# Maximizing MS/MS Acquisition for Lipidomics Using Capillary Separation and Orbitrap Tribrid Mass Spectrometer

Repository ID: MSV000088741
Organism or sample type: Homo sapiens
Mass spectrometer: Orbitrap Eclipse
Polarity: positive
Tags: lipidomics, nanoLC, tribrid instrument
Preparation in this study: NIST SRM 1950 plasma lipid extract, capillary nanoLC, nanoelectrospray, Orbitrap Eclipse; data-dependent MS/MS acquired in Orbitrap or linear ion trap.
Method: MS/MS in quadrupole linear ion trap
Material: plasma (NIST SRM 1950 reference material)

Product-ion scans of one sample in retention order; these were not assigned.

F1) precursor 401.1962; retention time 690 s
strong (>30%): 105.070 119.113
medium (5-30%): 60.924 68.983 120.908 123.108 133.128 202.067 277.129 323.285 383.343
weak (<5%): 81.114 184.002 259.922

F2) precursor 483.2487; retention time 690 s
strong (>30%): 68.991 119.139 123.092
medium (5-30%): 81.023 102.070 202.091 216.231 284.056 334.798 345.153 349.102 391.696 447.167 465.153

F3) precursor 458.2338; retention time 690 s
strong (>30%): 119.101
medium (5-30%): 84.947 102.079 120.972 123.022 133.072 135.072 137.046 193.014 202.159 334.961 407.325 439.423 440.306

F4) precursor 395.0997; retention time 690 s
strong (>30%): 164.962 230.994
medium (5-30%): 83.117 99.002 102.099 121.026 123.106 143.071 189.002 202.046 225.075 335.096 339.046 377.054

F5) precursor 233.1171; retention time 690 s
strong (>30%): 233.115
medium (5-30%): 56.989 105.061 118.983 131.138 133.008 145.106 159.095 162.940 173.109 175.158 177.026 187.137 215.088

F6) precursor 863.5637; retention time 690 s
strong (>30%): 437.229 438.100
medium (5-30%): 197.063 295.982 347.186 411.973 439.104 451.283 520.423 591.184 646.866
weak (<5%): 210.025 534.242 784.879

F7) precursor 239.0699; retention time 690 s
strong (>30%): 44.940 91.017 104.954 221.041
medium (5-30%): 56.967 73.014 81.048 89.108 95.104 109.016 123.046 137.063 165.094 193.138

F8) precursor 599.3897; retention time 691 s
strong (>30%): 84.007 102.100 119.081 122.957 157.020 184.163 234.205 246.123 425.971 437.388 447.650 476.396 498.310 563.207

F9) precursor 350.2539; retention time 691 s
strong (>30%): 99.002 123.087 133.065 143.116 171.092 202.175 209.254
medium (5-30%): 115.063 144.969 149.038 159.032 216.198 218.127 332.282

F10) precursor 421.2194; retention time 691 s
strong (>30%): 171.136 172.018 287.150
medium (5-30%): 57.025 70.932 84.945 123.165 150.911 153.103 202.147 302.822 375.140 393.062 403.254

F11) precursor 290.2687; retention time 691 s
strong (>30%): 242.215
medium (5-30%): 56.027 56.967 57.906 73.994 81.038 85.020 88.014 109.092 122.047 123.054 168.002 202.066 272.295

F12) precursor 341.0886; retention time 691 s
strong (>30%): 73.018 91.105 99.062 177.031
medium (5-30%): 54.971 123.061 133.122 165.109 209.118 285.240 295.160 324.990
weak (<5%): 109.033 323.043

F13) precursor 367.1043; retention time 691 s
strong (>30%): 203.056
medium (5-30%): 58.933 123.110 164.888 202.068 226.035 244.012 307.100 326.015 349.284
weak (<5%): 80.970 143.872 145.023 284.734

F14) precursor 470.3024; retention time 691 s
strong (>30%): 184.115 470.296
medium (5-30%): 123.060 320.275 370.226 452.363 453.185
weak (<5%): 84.036 86.981 102.106 133.940 319.122 326.044 334.262

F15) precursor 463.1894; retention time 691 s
strong (>30%): 133.000 360.932 431.137
medium (5-30%): 73.013 91.066 119.128 123.024 148.938 151.038 167.121 223.024 342.988 359.007 429.053

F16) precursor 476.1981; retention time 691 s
strong (>30%): 102.095 123.152 202.026 285.251 334.880 379.375 412.223
medium (5-30%): 184.127 227.181 241.100 284.161 297.040 372.196 384.740

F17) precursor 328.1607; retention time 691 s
strong (>30%): 221.051 239.042
medium (5-30%): 81.068 84.988 94.967 98.917 102.093 123.079 142.983 184.100 202.159 216.108 224.978 250.226

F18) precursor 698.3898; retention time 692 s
strong (>30%): 149.031 167.015 221.076 224.968 238.991 284.322 295.113 298.972 369.054
medium (5-30%): 73.000 102.027 281.078 313.073 698.396

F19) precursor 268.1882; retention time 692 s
strong (>30%): 54.927 99.052
medium (5-30%): 56.983 68.975
weak (<5%): 81.045 83.087 94.983 97.124 109.117 121.102 123.047 164.979 213.123 251.188

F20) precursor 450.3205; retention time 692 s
strong (>30%): 337.102 338.073 394.083
medium (5-30%): 123.087 132.983 135.177 202.077 393.204 414.367
weak (<5%): 119.116 184.153 215.097 284.773 355.152

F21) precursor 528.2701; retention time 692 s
strong (>30%): 116.097
medium (5-30%): 114.097 115.078 119.032 133.061
weak (<5%): 56.919 89.044 102.087 103.012 122.935 135.092 284.116 495.190 512.245

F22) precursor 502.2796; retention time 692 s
strong (>30%): 90.049 119.036
medium (5-30%): 89.118 119.998 120.957 132.977 134.962 299.018 300.074 441.072
weak (<5%): 123.115 148.968 174.115 485.322

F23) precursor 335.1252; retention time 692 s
strong (>30%): 56.929 81.042 85.014 121.055 123.135 148.971 202.160 203.069 240.996 317.204
medium (5-30%): 70.935 102.052 144.957 165.125

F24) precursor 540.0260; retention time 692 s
strong (>30%): 184.089 202.021 216.093 300.959 301.847 303.080 313.343 371.791 418.861 438.300 505.015
medium (5-30%): 299.036 493.288 523.283

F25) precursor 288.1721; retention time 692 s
strong (>30%): 102.022 116.077 159.020 215.076
medium (5-30%): 57.005 68.965 85.075 85.995 99.091 99.948 202.135 203.056 270.164 271.149

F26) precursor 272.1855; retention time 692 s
strong (>30%): 195.078 254.283
medium (5-30%): 56.992 58.027 71.030 85.098 100.085 111.152 123.144 149.110 151.138 158.987 159.994 255.170

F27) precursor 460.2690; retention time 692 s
strong (>30%): 358.953 429.107
medium (5-30%): 72.975 91.033 119.005 120.088 149.069 167.007 341.040
weak (<5%): 133.068 223.023 225.062 429.523 445.108

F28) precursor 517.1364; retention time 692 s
strong (>30%): 102.139
medium (5-30%): 103.138 119.111 120.109 123.091 202.050 221.069 224.977 239.052 471.080
weak (<5%): 135.092 216.064 284.704 469.127

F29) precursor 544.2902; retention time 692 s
strong (>30%): 119.093 130.107
medium (5-30%): 86.884 89.019 102.127 338.951 354.340 437.155 438.125 484.298
weak (<5%): 133.130 183.942 337.062 440.022

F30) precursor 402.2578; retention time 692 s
strong (>30%): 99.053 225.073
medium (5-30%): 149.049 167.028 221.100 226.998 238.985 295.082 299.040 313.097
weak (<5%): 54.895 73.085 81.102 91.053

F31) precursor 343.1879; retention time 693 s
strong (>30%): 72.970 85.006 91.066 105.094 123.141 163.066 202.069
medium (5-30%): 56.938 85.984 95.083 144.996 176.976 179.026 283.133

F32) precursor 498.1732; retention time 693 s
strong (>30%): 453.154
medium (5-30%): 84.088 123.114 130.068 184.881 202.099 216.169 285.261 378.855 379.208 424.227 427.748 452.170 471.324

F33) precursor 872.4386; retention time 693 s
strong (>30%): 119.071 437.119 456.901
medium (5-30%): 107.142 214.170 248.891 285.907 310.895 438.420 441.036 456.167 528.089 666.890 800.091

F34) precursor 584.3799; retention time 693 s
strong (>30%): 102.128 123.009 184.191 202.071 216.168 284.249 298.139 371.240 437.012 485.244
medium (5-30%): 328.148 385.190 437.937 525.244

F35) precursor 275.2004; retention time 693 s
strong (>30%): 275.204
medium (5-30%): 57.003 80.992 95.081 105.035 107.089 109.114 123.128 148.941 165.196 197.126 215.172 219.150 257.187

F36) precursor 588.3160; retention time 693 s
strong (>30%): 172.985 173.939
medium (5-30%): 81.072 89.025 119.056 226.922 428.062 437.191 438.304 493.082 496.344 544.577 570.218 571.224

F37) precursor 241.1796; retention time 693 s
strong (>30%): 54.957 56.923 68.978 81.036 83.032 95.025 97.121 105.086 109.085 120.969 123.008 185.105 195.083 223.087

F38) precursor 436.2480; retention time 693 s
strong (>30%): 119.073 119.998 121.011 135.069 136.060
medium (5-30%): 98.973 113.125 137.000 140.907 181.974 184.036 227.017 237.214 385.304

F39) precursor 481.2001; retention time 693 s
strong (>30%): 464.181
medium (5-30%): 119.107 123.066 166.186 168.054 216.170 224.015 250.218 326.110 330.115 348.220 408.861 435.943 465.164

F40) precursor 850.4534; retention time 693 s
strong (>30%): 119.044 218.027 227.020 437.228
medium (5-30%): 196.190 224.929 383.263 419.277 438.109 451.215 471.155 509.186 768.420 791.457

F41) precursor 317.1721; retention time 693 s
strong (>30%): 95.063 102.035 121.005 123.102 216.054 217.165 261.055 271.150 299.271
medium (5-30%): 84.987 98.988 135.127 158.990 229.089

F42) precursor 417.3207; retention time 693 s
strong (>30%): 119.062 120.048
medium (5-30%): 121.082
weak (<5%): 133.088 135.088 136.102

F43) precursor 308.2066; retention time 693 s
strong (>30%): 100.975 308.210
medium (5-30%): 56.918 59.016 72.946 85.071 98.939 115.063 121.018 129.104 137.033 159.069 195.161 249.116

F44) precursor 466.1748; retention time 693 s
strong (>30%): 393.095
medium (5-30%): 337.011 449.135
weak (<5%): 119.077 362.868

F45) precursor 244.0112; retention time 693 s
strong (>30%): 54.933 83.108
medium (5-30%): 68.994 73.040 84.924 102.029 111.960 129.911 141.047 159.893 169.950 180.189 215.974 226.194

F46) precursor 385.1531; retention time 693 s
strong (>30%): 148.980 223.101 225.024 227.003 241.001
medium (5-30%): 72.996 123.006 168.982 221.071 226.082 239.085 297.068 301.077 369.173

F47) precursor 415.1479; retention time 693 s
strong (>30%): 118.924 133.086 135.108
medium (5-30%): 129.154
weak (<5%): 147.080 151.001

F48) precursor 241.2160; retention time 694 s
strong (>30%): 55.066 57.037 69.024 71.010 83.088 95.048 97.060 104.984 107.103 109.058 121.096 159.068 185.104 223.035

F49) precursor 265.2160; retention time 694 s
strong (>30%): 56.931 68.961 81.058 95.099 97.057 109.079 147.100 149.127 166.943 177.046 204.959 219.189 222.997 246.996

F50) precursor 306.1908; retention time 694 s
strong (>30%): 58.983 121.058 123.043 213.044 289.199
medium (5-30%): 56.957 107.033 135.036 145.080 149.146 162.995 189.082 247.057 271.201

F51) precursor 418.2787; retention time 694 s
strong (>30%): 119.113 120.084
medium (5-30%): 121.106
weak (<5%): 69.011 105.127 123.117 134.082 135.049 136.115 229.074 383.226

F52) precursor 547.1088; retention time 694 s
strong (>30%): 133.048 134.012
medium (5-30%): 119.033 530.424
weak (<5%): 90.108 119.923 121.097 263.032 369.279 370.435 418.856 437.165 506.238 529.970

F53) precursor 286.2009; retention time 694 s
strong (>30%): 201.033
medium (5-30%): 112.067 135.053
weak (<5%): 56.933 69.029 84.017 86.001 115.001 143.057 151.090 159.021 171.100 173.039 268.242

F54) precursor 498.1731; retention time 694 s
strong (>30%): 82.988 437.169 479.190
medium (5-30%): 80.918 121.060 123.079 181.166 277.027 311.121 351.119 439.000 451.172 455.304 480.127

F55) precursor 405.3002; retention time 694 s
strong (>30%): 57.024 81.010 85.041 149.048 224.087 226.093 240.101 241.056 242.069 298.123 345.172 349.028 359.382 387.153

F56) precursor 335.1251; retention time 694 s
strong (>30%): 57.019 95.034 96.974 110.950 121.023 121.944 123.054 148.861 151.076 164.828 280.090 300.969 301.342 319.024

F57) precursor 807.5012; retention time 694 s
strong (>30%): 437.066 437.402
medium (5-30%): 80.892 312.072 393.012 439.048 442.213 467.235 593.280 656.339 670.358 685.313 695.771 722.890

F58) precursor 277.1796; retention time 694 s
strong (>30%): 56.976 58.020 60.035 81.089 122.998 134.017 159.022 159.979 165.010 171.196 171.992 180.099 222.079 236.009

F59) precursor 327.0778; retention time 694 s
strong (>30%): 98.872 221.070 238.981
medium (5-30%): 56.930 72.961 81.086 94.914 102.132 123.113 143.159 159.118 202.128 225.055 227.068

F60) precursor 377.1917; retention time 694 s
strong (>30%): 54.924 55.982 56.922 83.937 85.000 123.137 126.088 135.047 136.079 143.089 185.097 202.123 262.249 360.132
